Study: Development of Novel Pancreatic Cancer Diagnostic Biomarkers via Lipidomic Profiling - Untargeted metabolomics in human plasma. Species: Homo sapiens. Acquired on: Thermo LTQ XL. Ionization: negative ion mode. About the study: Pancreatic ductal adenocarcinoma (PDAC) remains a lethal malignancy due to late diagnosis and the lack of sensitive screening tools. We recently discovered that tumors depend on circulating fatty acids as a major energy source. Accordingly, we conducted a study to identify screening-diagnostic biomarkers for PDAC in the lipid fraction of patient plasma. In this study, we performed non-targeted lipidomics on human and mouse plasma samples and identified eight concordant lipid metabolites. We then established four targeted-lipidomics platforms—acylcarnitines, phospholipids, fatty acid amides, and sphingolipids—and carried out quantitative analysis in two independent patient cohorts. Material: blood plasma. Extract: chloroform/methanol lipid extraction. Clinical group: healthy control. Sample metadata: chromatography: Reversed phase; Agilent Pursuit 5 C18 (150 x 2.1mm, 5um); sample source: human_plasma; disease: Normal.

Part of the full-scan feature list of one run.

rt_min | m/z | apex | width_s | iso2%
0.20 | 91.0 | 4.8e5 | 5 | -
0.35 | 91.0 | 9.5e5 | 5 | -
0.59 | 157.0 | 5.4e4 | 23 | -
0.74 | 384.9 | 7.6e4 | 4 | -
0.79 | 91.0 | 4.2e5 | 7 | -
0.98 | 91.0 | 3.6e5 | 5 | -
1.06 | 384.9 | 5.2e4 | 2 | -
1.12 | 197.8 | 5.8e5 | 2 | -
1.12 | 195.8 | 4.2e5 | 2 | -
1.12 | 154.9 | 2.2e5 | 2 | -
1.13 | 160.8 | 8.9e5 | 4 | -
1.13 | 162.8 | 8.3e5 | 3 | -
1.13 | 164.8 | 2.7e5 | 4 | -
1.16 | 150.9 | 1.4e6 | 6 | -
1.16 | 152.9 | 1.4e6 | 6 | -
1.16 | 268.8 | 1.0e6 | 5 | -
1.16 | 210.8 | 8.8e5 | 5 | -
1.16 | 270.8 | 6.7e5 | 5 | -
1.16 | 208.8 | 6.5e5 | 5 | -
1.16 | 154.9 | 4.4e5 | 5 | -
1.16 | 212.8 | 3.9e5 | 5 | -
1.17 | 94.9 | 1.5e6 | 7 | -
1.17 | 92.9 | 1.3e6 | 10 | -
1.17 | 266.8 | 6.6e5 | 5 | -
1.17 | 96.9 | 3.1e5 | 3 | -
1.19 | 215.0 | 3.3e6 | 12 | -
1.19 | 217.0 | 1.0e6 | 12 | -
1.23 | 218.9 | 3.6e5 | 10 | -
1.23 | 220.9 | 3.4e5 | 9 | -
1.23 | 278.8 | 3.0e5 | 5 | -
1.26 | 228.9 | 4.8e5 | 11 | -
1.26 | 230.9 | 3.0e5 | 8 | -
1.28 | 105.0 | 6.7e5 | 12 | -
1.29 | 103.0 | 1.9e6 | 11 | -
1.29 | 179.1 | 1.4e6 | 12 | -
1.29 | 225.1 | 1.3e6 | 12 | -
1.29 | 170.9 | 5.2e5 | 10 | -
1.29 | 209.1 | 3.7e5 | 9 | -
1.31 | 269.1 | 4.8e5 | 15 | -
1.35 | 113.0 | 2.8e6 | 9 | -
1.35 | 238.9 | 5.0e5 | 9 | -
1.35 | 181.0 | 4.9e5 | 9 | -
1.35 | 157.0 | 4.5e5 | 9 | -
1.35 | 306.9 | 2.2e5 | 3 | -
1.36 | 249.0 | 4.2e5 | 7 | -
1.39 | 91.0 | 5.4e5 | 20 | -
1.39 | 420.2 | 3.7e5 | 4 | -
1.40 | 89.0 | 4.9e5 | 12 | -
1.41 | 147.0 | 4.8e5 | 9 | -
1.45 | 210.8 | 2.4e5 | 16 | -
1.45 | 167.0 | 2.0e5 | 5 | -
1.45 | 266.8 | 1.8e5 | 3 | -
1.45 | 270.8 | 1.6e5 | 4 | -
1.46 | 152.9 | 4.4e5 | 17 | -
1.46 | 150.9 | 4.3e5 | 19 | -
1.46 | 154.9 | 1.5e5 | 7 | -
1.47 | 160.8 | 1.3e6 | 40 | -
1.47 | 162.8 | 1.1e6 | 40 | -
1.50 | 129.1 | 2.9e5 | 7 | -
1.50 | 367.2 | 2.8e5 | 3 | -
1.61 | 195.8 | 5.3e5 | 38 | -
1.61 | 199.8 | 3.4e5 | 38 | -
1.62 | 197.8 | 6.9e5 | 38 | -
1.63 | 164.8 | 3.8e5 | 41 | -
1.78 | 255.8 | 1.2e5 | 7 | -
1.85 | 219.8 | 1.2e5 | 8 | -
1.89 | 91.0 | 4.9e5 | 16 | -
1.91 | 420.2 | 4.0e6 | 12 | -
1.91 | 410.2 | 3.1e6 | 17 | -
1.91 | 412.2 | 1.0e6 | 17 | -
1.91 | 374.2 | 5.4e5 | 12 | -
1.91 | 344.0 | 1.3e5 | 20 | -
2.06 | 271.8 | 1.4e5 | 19 | -
2.06 | 269.8 | 1.3e5 | 13 | -
2.14 | 233.9 | 1.2e5 | 11 | -
2.23 | 329.2 | 2.3e5 | 8 | -
2.24 | 293.2 | 8.6e5 | 8 | -
2.24 | 191.1 | 4.0e5 | 8 | -
2.24 | 351.1 | 9.1e4 | 4 | -
2.39 | 91.0 | 4.6e5 | 6 | -
2.39 | 255.8 | 2.3e5 | 29 | -
2.39 | 257.8 | 2.3e5 | 29 | -
2.39 | 219.8 | 2.1e5 | 28 | -
2.39 | 164.9 | 2.1e5 | 52 | -
2.39 | 344.0 | 1.8e5 | 37 | -
2.39 | 213.0 | 1.8e5 | 93 | -
2.39 | 170.9 | 1.7e5 | 45 | -
2.39 | 221.8 | 1.4e5 | 24 | -
2.39 | 169.0 | 9.9e4 | 110 | -
2.39 | 154.9 | 9.6e4 | 18 | -
2.50 | 232.9 | 6.1e4 | 37 | -
2.51 | 103.0 | 4.6e5 | 88 | -
2.51 | 105.0 | 1.6e5 | 79 | -
2.61 | 154.9 | 4.5e4 | 8 | -
2.66 | 267.1 | 8.2e4 | 7 | -
2.77 | 119.9 | 4.4e4 | 10 | -
2.80 | 155.0 | 4.7e4 | 25 | -
2.81 | 265.1 | 2.7e5 | 11 | -
2.91 | 175.0 | 2.3e5 | 67 | -
2.91 | 91.0 | 2.2e5 | 4 | -
2.91 | 233.2 | 1.5e5 | 7 | -
2.91 | 238.9 | 1.2e5 | 52 | -
2.91 | 242.9 | 8.8e4 | 47 | -
2.97 | 306.9 | 5.4e4 | 17 | -
3.01 | 159.0 | 5.4e4 | 40 | -
3.11 | 321.2 | 7.3e4 | 6 | -
3.14 | 239.1 | 1.7e5 | 7 | -
3.16 | 91.0 | 2.3e5 | 4 | -
3.16 | 311.2 | 1.6e5 | 10 | -
3.16 | 173.1 | 5.1e4 | 37 | -
3.30 | 391.3 | 5.5e6 | 6 | 3
3.30 | 427.3 | 1.1e6 | 6 | -
3.30 | 429.3 | 3.5e5 | 5 | -
3.30 | 459.3 | 3.5e5 | 8 | -
3.30 | 449.3 | 2.0e5 | 7 | -
3.30 | 454.3 | 9.9e4 | 2 | -
3.35 | 437.3 | 8.3e4 | 5 | -
3.40 | 293.2 | 3.0e5 | 7 | -
3.40 | 325.2 | 2.2e5 | 11 | -
3.41 | 250.1 | 8.6e5 | 6 | -
3.46 | 376.2 | 7.0e4 | 4 | -
3.46 | 164.9 | 5.0e4 | 8 | -
3.47 | 105.0 | 9.5e4 | 23 | -
3.47 | 170.9 | 9.2e4 | 22 | -
3.48 | 113.0 | 1.1e6 | 81 | -
3.48 | 316.9 | 6.8e4 | 27 | -
3.51 | 181.0 | 2.7e5 | 24 | -
3.51 | 249.0 | 1.9e5 | 24 | -
3.51 | 238.9 | 1.1e5 | 21 | -
3.51 | 242.9 | 8.2e4 | 22 | -
3.53 | 323.2 | 5.3e5 | 6 | -
3.53 | 313.1 | 2.3e5 | 6 | -
3.53 | 315.1 | 8.6e4 | 5 | -
3.54 | 277.2 | 1.4e5 | 6 | -
3.56 | 297.2 | 4.9e4 | 7 | -
3.57 | 339.2 | 1.9e5 | 11 | -
3.61 | 155.0 | 3.4e4 | 3 | -
3.68 | 257.2 | 7.9e4 | 27 | -
3.68 | 243.2 | 7.2e4 | 17 | -
3.73 | 512.3 | 2.5e5 | 6 | -
3.73 | 586.3 | 2.4e5 | 6 | -
3.74 | 187.1 | 4.0e4 | 11 | -
3.75 | 498.3 | 6.1e4 | 3 | -
3.77 | 271.2 | 8.4e4 | 40 | -
3.77 | 562.3 | 7.8e4 | 4 | -
3.79 | 321.2 | 8.1e4 | 5 | -
3.84 | 473.3 | 1.0e6 | 4 | -
3.84 | 538.3 | 5.9e5 | 5 | -
3.84 | 378.2 | 2.1e5 | 4 | -
3.84 | 528.3 | 6.1e4 | 3 | -
3.88 | 243.2 | 4.3e4 | 6 | -
3.91 | 187.1 | 4.2e4 | 6 | -
3.94 | 249.1 | 1.4e5 | 5 | -
3.96 | 612.3 | 2.0e5 | 4 | -
3.96 | 285.2 | 7.5e4 | 33 | -
3.97 | 524.3 | 1.9e5 | 5 | -
3.98 | 588.3 | 4.2e5 | 5 | -
3.98 | 526.3 | 8.2e4 | 5 | -
4.00 | 500.3 | 1.9e5 | 5 | -
4.02 | 564.3 | 1.7e6 | 5 | 5
4.03 | 554.3 | 9.2e4 | 6 | -
4.04 | 476.3 | 3.1e5 | 5 | -
4.04 | 632.3 | 5.4e4 | 5 | -
4.08 | 346.2 | 6.5e4 | 3 | -
4.11 | 379.2 | 3.9e5 | 4 | -
4.11 | 333.2 | 1.0e5 | 4 | -
4.12 | 369.2 | 5.0e4 | 2 | -
4.14 | 249.0 | 6.2e4 | 6 | -
4.14 | 145.1 | 3.5e4 | 2 | -
4.14 | 257.2 | 3.4e4 | 3 | -
4.15 | 187.1 | 4.1e4 | 4 | -
4.16 | 590.3 | 9.3e4 | 4 | -
4.17 | 566.3 | 1.3e5 | 4 | -
4.17 | 608.3 | 8.9e4 | 8 | -
4.18 | 530.3 | 1.2e5 | 13 | -
4.18 | 532.3 | 3.7e4 | 6 | -
4.23 | 540.3 | 3.5e6 | 7 | 4
4.23 | 480.3 | 4.6e4 | 5 | -
4.23 | 155.0 | 3.5e4 | 5 | -
4.25 | 452.3 | 2.5e5 | 5 | -
4.29 | 339.2 | 1.2e5 | 5 | -
4.31 | 566.3 | 1.5e6 | 5 | 5
4.31 | 297.2 | 5.2e4 | 4 | -
4.32 | 478.3 | 1.3e5 | 4 | -
4.32 | 556.3 | 8.3e4 | 5 | -
4.33 | 634.3 | 6.3e4 | 5 | -
4.35 | 301.2 | 1.2e5 | 4 | -
4.36 | 313.3 | 8.0e4 | 7 | -
4.37 | 271.2 | 5.0e5 | 4 | -
4.39 | 277.2 | 6.0e4 | 3 | -
4.43 | 524.3 | 1.7e5 | 5 | -
4.43 | 436.3 | 1.0e5 | 4 | -
4.45 | 465.3 | 8.1e4 | 8 | -
4.46 | 187.1 | 3.9e4 | 16 | -
4.46 | 145.1 | 3.5e4 | 3 | -
4.47 | 554.3 | 1.3e5 | 5 | -
4.47 | 173.1 | 7.6e4 | 23 | -
4.47 | 297.2 | 4.7e4 | 3 | -
4.47 | 105.0 | 3.3e4 | 4 | -
4.49 | 175.0 | 4.2e4 | 10 | -
4.49 | 170.9 | 3.6e4 | 3 | -
4.50 | 316.9 | 5.6e4 | 10 | -
4.50 | 238.9 | 4.5e4 | 8 | -
4.52 | 526.3 | 1.0e5 | 6 | -
4.52 | 735.6 | 6.5e4 | 8 | -
4.53 | 479.4 | 8.4e4 | 9 | -
4.54 | 363.2 | 7.6e4 | 3 | -
4.55 | 395.2 | 7.6e4 | 4 | -
4.56 | 327.2 | 7.7e5 | 4 | -
4.56 | 283.2 | 5.0e4 | 3 | -
4.57 | 659.5 | 1.2e5 | 8 | -
4.57 | 669.6 | 6.0e4 | 7 | -
4.61 | 303.2 | 1.8e5 | 6 | -
4.62 | 660.5 | 5.3e4 | 5 | -
4.63 | 113.0 | 7.4e5 | 20 | -
4.63 | 181.0 | 1.6e5 | 19 | -
4.63 | 249.0 | 1.4e5 | 18 | -
4.63 | 103.0 | 1.1e5 | 17 | -
4.64 | 349.3 | 3.3e5 | 3 | -
4.65 | 465.3 | 2.7e5 | 14 | -
4.65 | 359.3 | 1.2e5 | 3 | -
4.65 | 493.4 | 7.1e4 | 3 | -
4.66 | 313.3 | 1.2e5 | 5 | -
4.66 | 445.3 | 6.7e4 | 2 | -
4.67 | 327.3 | 1.3e5 | 5 | -
4.67 | 341.3 | 1.2e5 | 5 | -
4.67 | 299.3 | 1.1e5 | 4 | -
4.67 | 355.3 | 7.6e4 | 4 | -
4.68 | 279.2 | 7.5e5 | 4 | -
4.68 | 363.2 | 1.9e5 | 3 | -
4.69 | 480.3 | 3.1e5 | 5 | -
4.71 | 568.4 | 1.7e6 | 5 | 5
4.71 | 744.4 | 1.3e5 | 4 | -
4.72 | 558.3 | 7.9e4 | 6 | -
4.73 | 636.3 | 6.9e4 | 7 | -
4.73 | 250.1 | 4.2e4 | 4 | -
4.74 | 145.1 | 3.3e4 | 7 | -
4.76 | 445.3 | 3.2e4 | 3 | -
4.77 | 493.4 | 2.9e4 | 3 | -
4.78 | 159.1 | 3.5e4 | 7 | -
4.79 | 173.1 | 8.2e4 | 11 | -
4.80 | 229.2 | 2.8e4 | 4 | -
4.81 | 507.4 | 5.6e4 | 9 | -
4.81 | 187.1 | 4.4e4 | 8 | -
4.81 | 201.1 | 3.5e4 | 6 | -
4.82 | 169.0 | 4.3e4 | 12 | -
4.83 | 479.3 | 4.2e4 | 5 | -
4.85 | 299.3 | 1.3e5 | 7 | -
4.87 | 238.9 | 5.5e4 | 7 | -
4.87 | 130.9 | 2.9e4 | 4 | -
4.88 | 464.3 | 4.9e4 | 3 | -
4.89 | 580.3 | 4.4e4 | 3 | -
4.91 | 441.4 | 1.2e5 | 2 | -
4.92 | 113.0 | 1.2e6 | 13 | -
4.92 | 255.2 | 4.2e5 | 3 | -
4.92 | 249.0 | 3.3e5 | 13 | -
4.92 | 301.2 | 1.0e5 | 2 | -
4.92 | 313.3 | 7.1e4 | 5 | -
4.92 | 297.2 | 5.9e4 | 4 | -
4.93 | 181.0 | 3.5e5 | 12 | -
4.93 | 327.3 | 2.4e5 | 5 | -
4.93 | 316.9 | 1.5e5 | 13 | -
4.93 | 355.3 | 1.4e5 | 10 | -
4.93 | 369.3 | 1.1e5 | 13 | -
4.93 | 493.3 | 9.4e4 | 7 | -
4.93 | 441.3 | 8.3e4 | 4 | -
4.93 | 521.4 | 7.6e4 | 6 | -
4.93 | 325.3 | 7.5e4 | 3 | -
4.94 | 344.0 | 5.2e4 | 11 | -
4.96 | 473.3 | 1.2e6 | 5 | -
5.00 | 281.2 | 8.3e5 | 4 | -
5.01 | 341.3 | 1.5e5 | 11 | -
5.01 | 317.2 | 1.1e5 | 4 | -
5.01 | 383.4 | 6.8e4 | 13 | -
5.02 | 425.4 | 7.4e4 | 3 | -
5.03 | 397.4 | 1.5e5 | 4 | -
5.04 | 393.3 | 2.0e5 | 10 | -
5.04 | 334.3 | 1.6e5 | 4 | -
5.04 | 395.3 | 6.1e4 | 7 | -
5.05 | 293.2 | 3.6e4 | 3 | -
5.07 | 201.1 | 4.2e4 | 3 | -
5.07 | 229.2 | 3.6e4 | 3 | -
5.08 | 173.1 | 1.1e5 | 23 | -
5.08 | 337.3 | 6.5e4 | 3 | -
5.08 | 187.1 | 5.5e4 | 22 | -
5.14 | 377.3 | 3.3e5 | 5 | -
5.14 | 387.3 | 1.4e5 | 5 | -
5.14 | 103.0 | 1.4e5 | 13 | -
5.14 | 379.3 | 1.0e5 | 5 | -
5.14 | 238.9 | 7.0e4 | 12 | -
5.14 | 404.3 | 6.4e4 | 4 | -
5.14 | 130.0 | 4.7e4 | 8 | -
5.14 | 306.9 | 4.4e4 | 8 | -
5.15 | 346.2 | 7.1e5 | 6 | -
5.17 | 564.3 | 6.5e5 | 6 | 7
5.18 | 170.9 | 4.3e4 | 11 | -
5.20 | 369.3 | 3.6e4 | 16 | -
5.24 | 411.4 | 7.0e4 | 5 | -
5.24 | 409.3 | 6.1e4 | 3 | -
5.30 | 100.9 | 3.6e4 | 12 | -
5.31 | 159.1 | 3.1e4 | 13 | -
5.32 | 658.5 | 5.9e4 | 3 | -
5.32 | 229.2 | 3.5e4 | 12 | -
5.32 | 145.1 | 3.3e4 | 12 | -
5.32 | 250.1 | 3.0e4 | 10 | -
5.32 | 243.2 | 2.7e4 | 9 | -
5.32 | 215.2 | 2.7e4 | 9 | -
5.37 | 201.1 | 3.5e4 | 13 | -
5.40 | 491.3 | 6.5e4 | 4 | -
5.41 | 527.3 | 3.8e4 | 3 | -
5.46 | 411.4 | 4.4e4 | 16 | -
5.46 | 341.3 | 2.7e4 | 4 | -
5.47 | 383.2 | 6.5e4 | 5 | -
5.48 | 283.3 | 2.3e5 | 6 | -
5.49 | 370.3 | 5.0e4 | 6 | -
5.49 | 329.3 | 4.7e4 | 4 | -
5.49 | 367.2 | 4.1e4 | 4 | -
5.53 | 372.3 | 1.5e5 | 5 | -
5.53 | 353.3 | 6.2e4 | 4 | -
5.53 | 397.4 | 6.1e4 | 14 | -
5.53 | 355.3 | 5.3e4 | 14 | -
5.53 | 383.3 | 5.3e4 | 14 | -
5.53 | 374.3 | 4.7e4 | 3 | -
5.54 | 293.2 | 5.2e4 | 15 | -
5.57 | 173.1 | 1.0e5 | 8 | -
5.57 | 229.2 | 4.7e4 | 6 | -
5.57 | 201.1 | 4.6e4 | 6 | -
5.57 | 159.1 | 3.6e4 | 4 | -
5.58 | 187.1 | 6.5e4 | 8 | -
5.58 | 145.1 | 4.3e4 | 3 | -
5.63 | 369.3 | 6.9e4 | 14 | -
5.63 | 117.0 | 3.5e4 | 6 | -
5.64 | 344.0 | 7.6e4 | 13 | -
5.64 | 130.9 | 7.6e4 | 23 | -
5.64 | 139.0 | 6.7e4 | 17 | -
5.64 | 100.9 | 5.5e4 | 21 | -
5.64 | 165.0 | 4.0e4 | 8 | -
5.64 | 405.3 | 3.6e4 | 3 | -
5.64 | 159.0 | 3.2e4 | 16 | -
5.65 | 115.9 | 5.9e4 | 17 | -
5.65 | 213.0 | 5.8e4 | 116 | -
5.65 | 115.2 | 3.6e4 | 10 | -
5.65 | 145.8 | 3.2e4 | 10 | -
5.66 | 885.5 | 1.7e5 | 8 | -
5.69 | 91.0 | 3.1e4 | 9 | -
5.73 | 861.5 | 4.0e4 | 12 | -
5.76 | 169.0 | 5.1e4 | 105 | -
5.78 | 369.3 | 1.7e4 | 4 | -
5.81 | 187.1 | 2.7e4 | 8 | -
5.91 | 187.1 | 3.9e4 | 6 | -
5.93 | 145.1 | 2.5e4 | 56 | -
5.93 | 159.1 | 2.3e4 | 19 | -
5.94 | 243.2 | 2.2e4 | 15 | -
5.94 | 257.2 | 2.0e4 | 16 | -
5.95 | 215.2 | 2.0e4 | 13 | -
5.96 | 201.1 | 3.0e4 | 37 | -
5.96 | 229.2 | 2.8e4 | 34 | -
6.01 | 446.4 | 2.5e4 | 6 | -
6.10 | 249.0 | 1.4e5 | 25 | -
6.10 | 316.9 | 6.0e4 | 23 | -
6.10 | 170.9 | 2.2e4 | 14 | -
6.10 | 306.9 | 2.2e4 | 11 | -
6.11 | 238.9 | 3.6e4 | 24 | -
6.11 | 130.0 | 3.1e4 | 23 | -
6.11 | 105.0 | 2.5e4 | 9 | -
6.11 | 384.9 | 1.9e4 | 7 | -
6.12 | 729.6 | 3.0e4 | 7 | -
6.17 | 699.6 | 1.6e4 | 4 | -
6.18 | 215.2 | 1.5e4 | 6 | -
6.22 | 719.5 | 1.7e5 | 6 | 9
6.27 | 653.6 | 6.2e4 | 6 | -
6.27 | 643.6 | 3.1e4 | 4 | -
6.27 | 138.0 | 2.2e4 | 31 | -
6.34 | 745.5 | 2.3e5 | 8 | 10
6.34 | 813.5 | 1.8e4 | 6 | -
6.36 | 155.0 | 2.9e4 | 43 | -
6.41 | 554.5 | 1.7e4 | 4 | -
6.46 | 215.2 | 1.5e4 | 5 | -
6.48 | 249.0 | 1.1e5 | 16 | -
6.48 | 103.0 | 5.4e4 | 9 | -
6.48 | 157.0 | 2.6e4 | 17 | -
6.48 | 238.9 | 2.5e4 | 16 | -
6.48 | 130.0 | 2.5e4 | 8 | -
6.48 | 91.0 | 2.3e4 | 23 | -
6.48 | 229.2 | 1.7e4 | 16 | -
6.48 | 131.1 | 1.7e4 | 14 | -
6.50 | 316.9 | 4.1e4 | 14 | -
6.55 | 580.5 | 2.3e4 | 4 | -
6.57 | 733.5 | 6.8e4 | 8 | -
6.60 | 774.5 | 1.8e4 | 6 | -
6.61 | 250.1 | 3.9e4 | 70 | -
6.66 | 800.5 | 2.5e4 | 6 | -
6.66 | 744.6 | 1.2e4 | 4 | -
6.73 | 129.0 | 9.4e3 | 9 | -
6.73 | 111.0 | 7.5e3 | 8 | -
6.74 | 824.5 | 7.8e4 | 9 | -
6.79 | 127.0 | 6.7e3 | 5 | -
6.81 | 159.1 | 7.8e3 | 17 | -
6.82 | 850.6 | 1.1e4 | 10 | -
6.85 | 826.6 | 2.9e4 | 6 | -
